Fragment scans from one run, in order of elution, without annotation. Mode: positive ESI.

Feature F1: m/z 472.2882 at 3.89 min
STRONG (over 30%): 345.1825, 470.2661. MEDIUM (10 to 30%): 89.0606, 133.0860, 166.0875, 180.1009, 346.1822. WEAK (up to 10%): 73.0302, 83.0861, 102.0681, 124.0812, 126.0924, 129.1038, 271.1436, 285.1588, 321.0468, 327.1669, 344.1746.

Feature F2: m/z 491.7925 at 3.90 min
STRONG (over 30%): 89.0603, 133.0859, 177.1138. MEDIUM (10 to 30%): 80.0563, 102.0669, 110.0713, 111.0714, 124.0810, 126.0925, 168.1088, 213.1150, 220.9725, 221.1404, 249.1127, 267.1227, 350.2087, 365.1436, 377.1382.

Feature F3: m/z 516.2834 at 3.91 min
STRONG (over 30%): 516.2829. WEAK (up to 10%): 89.0602, 133.0867, 144.0774, 166.0897, 177.1126, 513.2756, 513.7791, 514.2772.

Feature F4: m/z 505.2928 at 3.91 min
STRONG (over 30%): 89.0604, 133.0868, 144.0774, 177.1130. MEDIUM (10 to 30%): 166.0902, 221.1385. WEAK (up to 10%): 90.0649, 122.0658, 134.0891, 178.1156, 199.0975, 243.1219, 265.1660, 281.0985, 331.1749, 391.2029, 435.2222, 479.2512.

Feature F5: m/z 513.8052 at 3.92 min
STRONG (over 30%): 89.0598, 133.0869, 144.0766, 177.1131, 221.1391. MEDIUM (10 to 30%): 102.0685, 124.0806, 277.0966, 305.1558, 365.1452, 375.2041, 389.1471, 479.2466, 491.7582. WEAK (up to 10%): 166.0915, 251.0822, 469.2527.

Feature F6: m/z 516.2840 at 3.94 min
STRONG (over 30%): 516.2836. WEAK (up to 10%): 89.0609, 124.0808, 133.0861, 144.0790, 146.0952, 166.0908, 177.1109, 473.9242, 513.2791, 513.7761.

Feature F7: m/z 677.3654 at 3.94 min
STRONG (over 30%): 677.3624. WEAK (up to 10%): 89.0610, 111.0440, 133.0871, 177.1130, 195.1281, 199.1015, 261.1340, 287.1534, 305.1602, 331.1750, 419.2251, 437.2371, 481.2686, 617.2921, 674.3553, 674.8558, 675.3558.

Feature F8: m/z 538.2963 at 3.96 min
STRONG (over 30%): 538.2969. WEAK (up to 10%): 89.0607, 133.0865, 144.0770, 177.1134, 535.2863, 535.7880.

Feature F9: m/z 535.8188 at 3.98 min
STRONG (over 30%): 89.0610, 133.0860, 144.0765, 166.0878, 488.5890, 488.9278. MEDIUM (10 to 30%): 129.1029, 177.1118, 221.1365, 233.0717.

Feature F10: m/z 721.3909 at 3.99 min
STRONG (over 30%): 721.3902. WEAK (up to 10%): 89.0612, 133.0868, 134.0912, 155.0702, 177.1144, 305.1522, 349.1859, 393.2090, 419.2224, 437.2317, 481.2603, 525.2886, 569.3096, 718.3820, 718.8836, 719.3822, 719.8838.

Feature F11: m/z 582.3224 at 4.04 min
STRONG (over 30%): 582.3221. WEAK (up to 10%): 89.0595, 133.0853, 144.0779, 166.0894, 177.1130, 579.3135, 579.8136.

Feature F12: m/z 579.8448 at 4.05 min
STRONG (over 30%): 133.0865, 144.0768, 166.0931, 177.1127. MEDIUM (10 to 30%): 89.0603, 167.0955, 331.1702, 525.2986, 551.3066, 557.3056.

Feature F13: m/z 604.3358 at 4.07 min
STRONG (over 30%): 604.3358. WEAK (up to 10%): 89.0592, 133.0861, 144.0778, 177.1132, 601.3254, 601.8282, 602.3289.

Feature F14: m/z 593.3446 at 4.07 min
STRONG (over 30%): 133.0864, 343.1671, 344.1731, 468.2495. MEDIUM (10 to 30%): 89.0604, 144.0774, 177.1123, 345.1790, 469.2556. WEAK (up to 10%): 166.0910, 188.1030, 210.1173, 221.1394, 325.1566, 346.1828, 466.2389, 470.2637, 591.3149.

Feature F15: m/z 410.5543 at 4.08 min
STRONG (over 30%): 133.0915, 189.0474, 233.0711. MEDIUM (10 to 30%): 120.0802, 408.8834.

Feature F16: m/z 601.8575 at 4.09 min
STRONG (over 30%): 133.0868, 144.0777, 177.1119. MEDIUM (10 to 30%): 89.0612, 166.0908, 532.6177.

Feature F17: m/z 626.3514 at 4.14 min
STRONG (over 30%): 623.0314, 626.3470. MEDIUM (10 to 30%): 133.0865, 468.2466, 541.0090, 593.3321, 624.0340. WEAK (up to 10%): 89.0612, 102.0686, 177.1122, 344.1744, 456.9869, 466.2366, 469.2498, 559.0225, 594.3325, 595.3516, 622.0278.

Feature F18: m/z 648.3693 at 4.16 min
STRONG (over 30%): 648.3689. WEAK (up to 10%): 84.0852, 89.0598, 129.1051, 133.0884, 136.0757, 144.0764, 492.2549, 645.3554.

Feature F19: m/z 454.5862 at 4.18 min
STRONG (over 30%): 126.0933, 133.0902, 207.0613, 233.0698, 277.1003, 452.9187. MEDIUM (10 to 30%): 177.1156, 251.0866, 303.1214.

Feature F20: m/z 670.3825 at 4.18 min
STRONG (over 30%): 670.3829. WEAK (up to 10%): 89.0602, 129.1048, 133.0877, 136.0841, 141.1064, 144.0809, 166.0919, 177.1157, 265.1656, 470.2727, 482.2315, 514.2544, 544.3126, 545.2546, 596.2529, 667.8669.

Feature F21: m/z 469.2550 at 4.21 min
STRONG (over 30%): 467.2466, 469.2539. MEDIUM (10 to 30%): 89.0590, 125.0970, 133.0874, 277.1015. WEAK (up to 10%): 110.0760, 180.1059, 287.1436.

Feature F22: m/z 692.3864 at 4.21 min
STRONG (over 30%): 692.3877. WEAK (up to 10%): 70.0647, 129.1001, 133.0842, 144.0785, 177.1100, 689.3713, 689.8924.

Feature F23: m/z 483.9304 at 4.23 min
STRONG (over 30%): 359.1593, 483.9281. MEDIUM (10 to 30%): 277.0958, 331.1634, 481.9208, 482.2570. WEAK (up to 10%): 89.0617, 233.0689, 299.1352.

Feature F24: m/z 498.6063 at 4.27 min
STRONG (over 30%): 198.9652, 242.9554, 327.0834, 371.0758, 416.3528, 496.9372, 498.6073. MEDIUM (10 to 30%): 158.9640, 328.0874, 345.1497, 373.0656, 496.5976.

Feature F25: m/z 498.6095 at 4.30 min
STRONG (over 30%): 198.9657, 242.9578, 327.0851, 371.0750. MEDIUM (10 to 30%): 89.0594, 133.0857, 194.0827, 224.9466, 289.1055, 369.0640, 372.0777.

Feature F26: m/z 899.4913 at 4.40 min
STRONG (over 30%): 774.4069, 899.4902. MEDIUM (10 to 30%): 775.4015, 897.4724. WEAK (up to 10%): 482.2313, 649.3207.

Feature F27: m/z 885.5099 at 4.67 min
STRONG (over 30%): 885.5140. MEDIUM (10 to 30%): 760.4295. WEAK (up to 10%): 343.1660, 344.1737, 468.2478, 469.2502, 591.3195, 593.3354, 635.3358, 644.0081, 759.4224, 761.4312, 762.4258, 883.4928.

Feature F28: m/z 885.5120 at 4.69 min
STRONG (over 30%): 885.5132. MEDIUM (10 to 30%): 760.4260, 883.4960. WEAK (up to 10%): 343.1660, 344.1708, 468.2493, 469.2558, 470.2524, 593.3325, 633.3452, 635.3467, 759.4117, 761.4301, 762.4289.

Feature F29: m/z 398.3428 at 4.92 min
STRONG (over 30%): 398.3421.

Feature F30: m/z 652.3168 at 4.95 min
STRONG (over 30%): 402.1509, 527.2326, 528.2341. MEDIUM (10 to 30%): 384.1400, 509.2214, 529.2355. WEAK (up to 10%): 133.0862, 342.1243, 385.1389, 403.1517, 404.1463, 510.2202.

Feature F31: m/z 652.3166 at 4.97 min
STRONG (over 30%): 402.1488, 527.2325. MEDIUM (10 to 30%): 528.2341. WEAK (up to 10%): 384.1365, 385.1404, 403.1542, 509.2220, 529.2349, 530.2343.

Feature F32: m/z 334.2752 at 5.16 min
STRONG (over 30%): 334.2745. MEDIUM (10 to 30%): 80.0495.

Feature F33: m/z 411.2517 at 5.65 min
STRONG (over 30%): 411.2508.

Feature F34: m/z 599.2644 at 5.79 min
STRONG (over 30%): 311.1274. MEDIUM (10 to 30%): 142.9388, 312.1310. WEAK (up to 10%): 313.1252, 599.2626.

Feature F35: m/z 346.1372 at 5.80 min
STRONG (over 30%): 136.9222, 154.9334. MEDIUM (10 to 30%): 172.9436. WEAK (up to 10%): 138.9196, 156.9284, 164.9296, 174.9409, 190.9561, 225.1530, 243.1673, 305.1089, 323.1239, 341.1268.

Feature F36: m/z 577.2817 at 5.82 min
STRONG (over 30%): 311.1270. MEDIUM (10 to 30%): 142.9391, 312.1299. WEAK (up to 10%): 313.1273, 329.1351.

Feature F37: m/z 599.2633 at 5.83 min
STRONG (over 30%): 311.1273. MEDIUM (10 to 30%): 142.9393, 312.1304. WEAK (up to 10%): 313.1245, 599.2598.

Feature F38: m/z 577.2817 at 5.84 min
STRONG (over 30%): 311.1273. MEDIUM (10 to 30%): 142.9393, 312.1305. WEAK (up to 10%): 313.1247.

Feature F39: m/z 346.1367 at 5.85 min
STRONG (over 30%): 136.9223, 154.9332. MEDIUM (10 to 30%): 172.9438. WEAK (up to 10%): 138.9195, 156.9355, 190.9527, 225.1529, 261.1763, 305.1085, 323.1227, 341.1329.

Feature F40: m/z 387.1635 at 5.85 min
STRONG (over 30%): 136.9222, 154.9324. MEDIUM (10 to 30%): 172.9428, 305.1089, 323.1213, 341.1321. WEAK (up to 10%): 138.9170, 190.9548, 192.8753, 210.8892, 225.1509, 243.1655, 272.8383, 290.8482, 306.1111, 343.1251, 359.1373.

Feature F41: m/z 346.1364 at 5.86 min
STRONG (over 30%): 136.9221, 154.9323. MEDIUM (10 to 30%): 172.9437. WEAK (up to 10%): 120.9259, 138.9182, 156.9288, 190.9542, 192.8786, 225.1527, 241.1455, 243.1637, 261.1755, 305.1092, 323.1210, 341.1324.

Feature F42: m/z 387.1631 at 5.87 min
STRONG (over 30%): 136.9224, 154.9327. MEDIUM (10 to 30%): 172.9443, 305.1096, 323.1194, 341.1306. WEAK (up to 10%): 137.9247, 138.9176, 156.9331, 190.9556, 192.8822, 210.8914, 225.1528, 290.8452, 306.1143, 326.8675, 342.1319, 359.1419.

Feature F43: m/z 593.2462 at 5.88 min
STRONG (over 30%): 311.1280. MEDIUM (10 to 30%): 142.9410, 256.8688, 274.8784, 312.1297, 425.0595. WEAK (up to 10%): 120.0786, 292.8979, 343.1723, 443.0680, 544.3235.

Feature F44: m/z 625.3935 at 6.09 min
STRONG (over 30%): 622.0291, 625.3934. MEDIUM (10 to 30%): 540.0059, 623.0331. WEAK (up to 10%): 393.9710, 455.9885, 475.9908, 477.9915, 541.0092, 558.0182.

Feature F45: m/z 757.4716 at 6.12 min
STRONG (over 30%): 757.4707.

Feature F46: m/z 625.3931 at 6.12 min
STRONG (over 30%): 622.0291, 625.3927. MEDIUM (10 to 30%): 540.0064, 623.0318. WEAK (up to 10%): 393.9732, 413.9790, 455.9875, 475.9922, 477.9906, 541.0093, 558.0168.

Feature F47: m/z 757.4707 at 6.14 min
STRONG (over 30%): 757.4705.

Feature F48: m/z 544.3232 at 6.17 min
STRONG (over 30%): 544.3215. WEAK (up to 10%): 89.0602, 102.0682, 124.0811, 133.0867, 147.0812, 177.1123, 191.1071, 199.0942, 377.1949, 393.2099, 437.2355, 465.2484, 481.2627, 525.2880, 541.3140, 541.8155, 542.3145.

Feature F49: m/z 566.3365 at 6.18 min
STRONG (over 30%): 566.3348. WEAK (up to 10%): 89.0604, 102.0684, 124.0817, 133.0870, 147.0811, 177.1122, 199.0948, 421.2207, 525.2909, 563.3264, 563.8287, 564.3288.

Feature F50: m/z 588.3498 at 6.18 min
STRONG (over 30%): 588.3477. WEAK (up to 10%): 89.0607, 102.0686, 124.0809, 133.0868, 144.0782, 147.0804, 177.1127, 437.2373, 525.2878, 569.3125, 585.3389, 585.8434, 586.3409.

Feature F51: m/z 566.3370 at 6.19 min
STRONG (over 30%): 566.3356. WEAK (up to 10%): 89.0596, 133.0861, 144.0793, 147.0826, 152.1224, 155.0993, 171.0641, 177.1095, 191.1088, 243.1219, 259.2071, 377.1960, 421.2184, 465.2495, 563.3251, 563.8325, 564.3259.

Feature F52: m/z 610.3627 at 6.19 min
STRONG (over 30%): 610.3611. WEAK (up to 10%): 87.0449, 89.0605, 124.0808, 133.0871, 144.0750, 166.0905, 177.1113, 199.0962, 221.1401, 277.2147, 481.2577, 525.2982, 569.3189, 597.3286, 607.3475, 607.8514, 608.3550.

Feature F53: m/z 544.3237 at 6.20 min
STRONG (over 30%): 544.3245. WEAK (up to 10%): 73.0313, 133.0877, 148.0821, 184.0783, 199.0968, 243.1224, 316.1889, 525.2802, 541.3190, 541.8255, 542.3253.

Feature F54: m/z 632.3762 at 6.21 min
STRONG (over 30%): 632.3750. WEAK (up to 10%): 89.0595, 133.0860, 554.3180.

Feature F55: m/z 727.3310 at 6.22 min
STRONG (over 30%): 727.3314. WEAK (up to 10%): 607.3805.

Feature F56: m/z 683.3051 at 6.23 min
STRONG (over 30%): 683.3038. MEDIUM (10 to 30%): 277.2173. WEAK (up to 10%): 89.0602, 121.0650, 133.0855, 147.0803, 165.0922, 177.1143, 209.1193, 233.1886, 316.1861, 321.2426, 491.2876, 559.3892, 563.3580, 603.3772, 603.4149, 604.4112.

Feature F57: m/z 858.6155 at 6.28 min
STRONG (over 30%): 316.1875. MEDIUM (10 to 30%): 317.1903, 758.4759. WEAK (up to 10%): 89.0606, 133.0863, 177.1133, 233.1904, 277.2182, 318.1924, 587.3982, 757.4745, 759.4735, 779.5206, 855.3950.

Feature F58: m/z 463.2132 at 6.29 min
STRONG (over 30%): 277.0898, 316.1861, 345.0637, 412.2469, 460.2064, 463.2130. MEDIUM (10 to 30%): 233.0687, 328.1790, 451.2340, 460.7098.

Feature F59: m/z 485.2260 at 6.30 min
STRONG (over 30%): 434.2541, 434.7585, 485.2281. MEDIUM (10 to 30%): 482.2197. WEAK (up to 10%): 316.1850, 345.0600, 435.2619, 442.2243, 482.7217, 483.2211.

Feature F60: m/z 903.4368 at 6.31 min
STRONG (over 30%): 903.4364. WEAK (up to 10%): 133.0863, 134.0900, 177.1160, 233.1915, 277.2183, 309.1910, 321.2380, 801.5060, 802.4978, 803.5003, 823.5367, 824.5367, 899.4348.

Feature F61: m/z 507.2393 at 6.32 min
STRONG (over 30%): 456.2685, 507.2382. MEDIUM (10 to 30%): 456.7738, 457.2705. WEAK (up to 10%): 233.0699, 277.1047, 433.1157, 504.2293, 504.7319, 505.2351.

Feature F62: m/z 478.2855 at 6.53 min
STRONG (over 30%): 478.2826. WEAK (up to 10%): 95.0864, 111.0443, 121.0648, 124.0817, 133.0851, 165.0913, 233.1908, 271.1508, 339.2898, 475.2777, 475.7736.

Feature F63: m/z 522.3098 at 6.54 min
STRONG (over 30%): 522.3092. WEAK (up to 10%): 89.0607, 121.0650, 133.0867, 147.0812, 165.0914, 177.1127, 233.1916, 277.2155, 287.1478, 407.2058, 519.3005, 519.8023, 520.3024.

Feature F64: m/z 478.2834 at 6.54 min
STRONG (over 30%): 478.2825. WEAK (up to 10%): 89.0607, 93.0696, 121.0656, 133.0863, 147.0815, 165.0921, 177.1140, 233.1913, 243.1224, 271.1532, 277.2174, 287.1477, 331.1733, 475.2734, 475.7757, 476.2781, 476.7781.

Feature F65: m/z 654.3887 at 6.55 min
STRONG (over 30%): 654.3877. WEAK (up to 10%): 89.0608, 102.0684, 121.0654, 133.0867, 147.0822, 165.0912, 166.0903, 177.1122, 221.1378, 233.1910, 277.2168, 361.2378, 651.3806, 651.8790, 652.3830.

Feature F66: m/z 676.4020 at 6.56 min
STRONG (over 30%): 227.1282, 676.4008. MEDIUM (10 to 30%): 121.0657, 133.0862, 165.0927, 673.4331. WEAK (up to 10%): 89.0597, 102.0677, 147.0817, 155.1015, 177.1126, 183.1020, 228.1330, 233.1917, 277.2177, 641.3584, 672.4238, 673.8978.

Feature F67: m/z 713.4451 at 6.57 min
STRONG (over 30%): 713.4457. WEAK (up to 10%): 713.8013.

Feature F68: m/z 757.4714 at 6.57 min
STRONG (over 30%): 757.4719. WEAK (up to 10%): 409.2358.

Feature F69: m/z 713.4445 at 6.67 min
STRONG (over 30%): 713.4445.

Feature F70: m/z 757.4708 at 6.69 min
STRONG (over 30%): 757.4704.

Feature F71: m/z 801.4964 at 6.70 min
STRONG (over 30%): 801.4968.

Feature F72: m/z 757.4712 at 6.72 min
STRONG (over 30%): 757.4706.

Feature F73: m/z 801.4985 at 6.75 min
STRONG (over 30%): 801.4962. WEAK (up to 10%): 799.4794.

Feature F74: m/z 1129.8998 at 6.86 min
STRONG (over 30%): 359.2954. MEDIUM (10 to 30%): 341.2852, 360.2986. WEAK (up to 10%): 149.1327, 163.1495, 169.1227, 177.1641, 191.1803, 195.1390, 209.1544, 223.1707, 245.2275, 249.1856, 263.2004, 323.2739, 342.2881, 361.3000.

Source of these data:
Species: Homo sapiens
Acquired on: maXis
Preparation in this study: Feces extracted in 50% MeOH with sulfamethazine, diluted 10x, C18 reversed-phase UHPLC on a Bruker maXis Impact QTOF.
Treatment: no buffer
Extract: 50% methanol
Clinical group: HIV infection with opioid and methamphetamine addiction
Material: feces
Method: C18 RP-UHPLC, Bruker maXis Impact
Dataset: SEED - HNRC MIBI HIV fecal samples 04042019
